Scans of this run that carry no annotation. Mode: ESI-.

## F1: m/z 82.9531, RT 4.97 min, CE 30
82.953 999
66.958 36
55.018 11

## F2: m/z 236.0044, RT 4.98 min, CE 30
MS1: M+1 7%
61.987 999
59.013 89
142.998 73
217.909 37

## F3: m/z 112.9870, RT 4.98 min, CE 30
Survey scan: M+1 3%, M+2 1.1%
68.995 999
112.984 62

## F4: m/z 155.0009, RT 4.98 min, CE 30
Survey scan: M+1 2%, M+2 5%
59.013 999
136.936 28

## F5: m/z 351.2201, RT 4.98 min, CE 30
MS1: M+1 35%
255.233 999
351.217 542
176.928 222
273.195 194
194.939 155
332.845 102
269.248 91
274.881 63
218.939 61
254.906 54
308.852 51
269.212 47
292.891 45
154.946 35
216.960 31
290.840 30
172.957 27
96.959 25

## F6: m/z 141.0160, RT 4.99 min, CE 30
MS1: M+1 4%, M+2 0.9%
59.013 999
141.020 231
112.987 45
72.927 23
74.967 23
50.973 22

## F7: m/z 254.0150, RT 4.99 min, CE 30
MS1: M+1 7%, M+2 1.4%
61.987 999

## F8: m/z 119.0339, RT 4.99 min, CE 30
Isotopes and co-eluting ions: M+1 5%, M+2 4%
79.956 999
61.987 55
114.033 53
89.089 51
93.033 50
81.952 48

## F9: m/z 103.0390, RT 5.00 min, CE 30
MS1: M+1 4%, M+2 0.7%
103.039 999
57.033 809
101.023 23
85.028 17

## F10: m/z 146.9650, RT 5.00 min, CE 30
61.987 999
57.975 51
146.965 23

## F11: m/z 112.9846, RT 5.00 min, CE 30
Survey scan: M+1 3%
68.995 999
112.985 53

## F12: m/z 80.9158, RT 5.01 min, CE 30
80.916 999
80.869 17
80.964 10
80.961 7

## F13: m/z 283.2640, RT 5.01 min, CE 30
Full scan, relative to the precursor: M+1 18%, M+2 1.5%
283.264 999
283.110 16

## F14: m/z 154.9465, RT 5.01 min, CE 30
59.013 999
154.946 413
136.936 29

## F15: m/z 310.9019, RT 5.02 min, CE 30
274.881 999
292.891 564
232.924 22

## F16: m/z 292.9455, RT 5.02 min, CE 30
274.881 999
232.924 160

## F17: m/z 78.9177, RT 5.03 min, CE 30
78.918 999
78.872 16
78.962 11

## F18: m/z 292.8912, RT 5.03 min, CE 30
274.881 999
292.891 235
232.924 146

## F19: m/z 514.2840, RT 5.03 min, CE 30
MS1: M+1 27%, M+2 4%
514.284 999
514.782 6
513.531 5

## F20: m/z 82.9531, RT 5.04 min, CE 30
82.953 999
66.958 36
55.018 10

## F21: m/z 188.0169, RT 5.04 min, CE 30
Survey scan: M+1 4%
61.987 999
103.039 120
188.017 32

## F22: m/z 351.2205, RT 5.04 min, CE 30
255.233 999
351.217 519
176.929 216
194.939 171
273.195 156
332.844 97
274.880 61
269.248 55
292.891 55
218.939 51
254.907 33
308.853 31
290.841 31
244.955 29
269.211 26
172.957 24
210.968 24
154.946 22

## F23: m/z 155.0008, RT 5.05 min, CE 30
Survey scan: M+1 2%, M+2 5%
59.013 999
136.936 30

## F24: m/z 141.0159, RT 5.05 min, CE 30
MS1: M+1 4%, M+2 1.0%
59.013 999
141.020 263
112.987 32
62.744 30
90.193 25
85.634 25
114.403 24
127.393 23
82.204 23

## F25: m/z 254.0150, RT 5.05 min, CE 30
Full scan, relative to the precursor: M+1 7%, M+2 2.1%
61.987 999

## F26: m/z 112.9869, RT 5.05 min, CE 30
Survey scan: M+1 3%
68.995 999
112.984 70

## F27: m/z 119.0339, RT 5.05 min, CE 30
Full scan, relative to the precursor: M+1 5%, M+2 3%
79.956 999
61.987 79
81.952 49
60.031 45
71.962 43
57.913 43
57.917 41

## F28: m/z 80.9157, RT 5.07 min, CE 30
80.916 999
80.869 13
80.964 10
80.961 6

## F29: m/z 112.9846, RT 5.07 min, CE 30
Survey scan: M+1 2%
68.995 999
112.985 58

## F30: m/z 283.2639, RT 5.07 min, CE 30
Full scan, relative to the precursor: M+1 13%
283.264 999
283.111 18

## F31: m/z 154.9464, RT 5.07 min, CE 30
59.013 999
154.947 372
136.936 27

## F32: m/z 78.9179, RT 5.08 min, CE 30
78.918 999
78.872 16
78.962 8
78.965 7

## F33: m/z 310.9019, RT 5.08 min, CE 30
274.881 999
292.891 569
232.924 22

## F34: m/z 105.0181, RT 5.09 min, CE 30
57.033 999
59.038 567
105.018 166
58.037 106
59.040 88
93.940 74
101.126 60
72.883 55
58.044 52

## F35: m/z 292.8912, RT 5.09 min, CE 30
274.881 999
292.891 228
232.924 148

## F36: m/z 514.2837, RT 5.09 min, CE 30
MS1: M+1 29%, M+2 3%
514.284 999
513.785 5

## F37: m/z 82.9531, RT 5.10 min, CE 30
82.953 999
66.958 38
55.018 9

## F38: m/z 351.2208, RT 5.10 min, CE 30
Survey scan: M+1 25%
255.233 999
351.217 587
176.928 197
273.195 155
194.939 144
332.844 124
269.248 82
274.880 52
308.852 49
292.891 45
269.212 45
254.906 37
244.955 32
154.946 31
218.939 30
290.841 27
314.874 21

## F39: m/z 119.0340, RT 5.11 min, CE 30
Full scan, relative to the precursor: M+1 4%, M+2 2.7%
79.956 999
81.952 64
85.881 62
61.987 57
93.034 47
59.984 41

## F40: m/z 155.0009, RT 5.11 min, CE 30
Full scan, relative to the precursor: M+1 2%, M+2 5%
59.013 999
136.936 37

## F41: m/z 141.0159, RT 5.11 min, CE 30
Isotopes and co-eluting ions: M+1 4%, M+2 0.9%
59.013 999
141.020 241
112.987 38
50.041 22

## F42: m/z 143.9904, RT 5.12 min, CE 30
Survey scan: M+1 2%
61.987 999
74.024 377
125.990 98
72.016 68
141.985 44
115.002 39
68.884 32
132.106 32
71.013 31
63.003 31

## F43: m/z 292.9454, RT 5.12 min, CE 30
274.881 999
232.924 148

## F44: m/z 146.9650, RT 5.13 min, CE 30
61.987 999
146.965 31
57.974 30

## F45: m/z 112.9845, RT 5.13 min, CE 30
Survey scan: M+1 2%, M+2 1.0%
68.995 999
112.984 62

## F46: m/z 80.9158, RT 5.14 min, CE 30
80.916 999
80.964 19
80.869 14

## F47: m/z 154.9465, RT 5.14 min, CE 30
59.013 999
154.946 419
136.936 30

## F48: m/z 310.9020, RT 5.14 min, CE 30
274.881 999
292.891 562
232.924 22

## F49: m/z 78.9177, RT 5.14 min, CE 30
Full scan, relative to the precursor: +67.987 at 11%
78.918 999
78.872 15
78.962 13

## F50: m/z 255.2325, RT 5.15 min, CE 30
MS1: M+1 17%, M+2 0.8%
255.233 999
61.987 102
172.957 97
154.947 88
194.939 12
80.916 12
237.149 11
236.895 11
99.008 10
176.928 7
193.159 6

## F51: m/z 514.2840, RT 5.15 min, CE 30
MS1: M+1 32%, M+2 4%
514.284 999

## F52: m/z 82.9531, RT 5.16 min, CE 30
82.953 999
66.958 36
55.018 9

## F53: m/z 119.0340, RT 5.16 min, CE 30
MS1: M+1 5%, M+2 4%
79.956 999
61.987 56
52.968 46
91.076 44

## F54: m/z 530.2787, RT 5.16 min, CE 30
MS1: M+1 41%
530.280 999
413.823 75
61.987 61
161.109 46
498.777 43
237.196 41

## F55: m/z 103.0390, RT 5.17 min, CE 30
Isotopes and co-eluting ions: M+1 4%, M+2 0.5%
103.039 999
57.033 830
85.028 27
101.023 21

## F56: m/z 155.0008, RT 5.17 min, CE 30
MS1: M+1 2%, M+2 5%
59.013 999
136.936 36

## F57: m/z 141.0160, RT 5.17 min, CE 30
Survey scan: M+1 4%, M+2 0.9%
59.013 999
141.020 245
112.987 29
56.991 21
123.846 21

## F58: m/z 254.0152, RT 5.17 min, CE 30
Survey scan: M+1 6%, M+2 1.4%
61.987 999

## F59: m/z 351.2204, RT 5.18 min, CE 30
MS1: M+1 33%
255.233 999
351.217 509
176.929 158
194.939 117
273.195 106
332.844 103
269.211 67
269.249 59
292.891 45
308.852 40
274.881 38
218.939 32
244.955 25
154.946 23
314.874 23
254.906 21
59.013 21

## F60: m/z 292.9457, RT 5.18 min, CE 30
274.881 999
232.924 169

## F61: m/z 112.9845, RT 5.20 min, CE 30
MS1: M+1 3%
68.995 999
112.984 65

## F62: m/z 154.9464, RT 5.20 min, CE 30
59.013 999
154.946 463
136.936 34

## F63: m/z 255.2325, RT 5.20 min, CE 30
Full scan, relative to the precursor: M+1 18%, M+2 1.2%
255.233 999
172.957 101
154.947 95
61.987 90
194.939 14
99.008 11
236.895 11
237.149 8
176.928 7
80.916 7
193.159 6
62.984 5

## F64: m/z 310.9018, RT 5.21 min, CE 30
274.881 999
292.891 582
232.924 20

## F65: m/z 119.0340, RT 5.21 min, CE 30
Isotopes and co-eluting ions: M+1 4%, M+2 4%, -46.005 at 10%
79.956 999
61.987 69
55.673 48
50.384 46
54.900 44
54.123 43

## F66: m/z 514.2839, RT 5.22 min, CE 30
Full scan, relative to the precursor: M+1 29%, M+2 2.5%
514.284 999

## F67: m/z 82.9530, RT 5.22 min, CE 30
82.953 999
66.958 37
55.018 6

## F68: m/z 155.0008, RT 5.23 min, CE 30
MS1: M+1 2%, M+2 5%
59.013 999
136.936 43

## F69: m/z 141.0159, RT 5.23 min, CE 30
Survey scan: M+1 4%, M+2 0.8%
59.013 999
141.020 254
107.272 24
52.534 24
80.504 22
95.940 22

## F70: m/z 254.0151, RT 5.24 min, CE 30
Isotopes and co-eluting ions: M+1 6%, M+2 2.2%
61.987 999

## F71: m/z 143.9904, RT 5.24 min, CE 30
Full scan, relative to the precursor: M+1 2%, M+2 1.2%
61.987 999
74.024 431
125.990 76
72.016 57
71.013 49
68.056 35
114.978 30
67.996 29
74.000 29
95.066 28

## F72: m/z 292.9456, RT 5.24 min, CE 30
274.881 999
232.924 156

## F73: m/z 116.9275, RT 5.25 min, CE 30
116.928 999
99.925 101
71.049 12
73.028 5

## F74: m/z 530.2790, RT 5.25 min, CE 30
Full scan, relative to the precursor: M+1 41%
530.279 999
226.921 83
300.035 69
314.873 55
226.935 47
208.766 39
512.780 38
366.104 38
522.853 37
502.574 36
52.068 36
97.994 35
92.081 34
62.048 33
64.957 32

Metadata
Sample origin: Mus musculus
Mass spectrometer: Thermo Q Exactive HF-X Orbitrap
Run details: treatment: fasting 18 h; extract: acetonitrile/methanol/water 4/4/2; material: Liver; method: HILIC negative mode; genotype: hepatic Pptc7 knockout
Study: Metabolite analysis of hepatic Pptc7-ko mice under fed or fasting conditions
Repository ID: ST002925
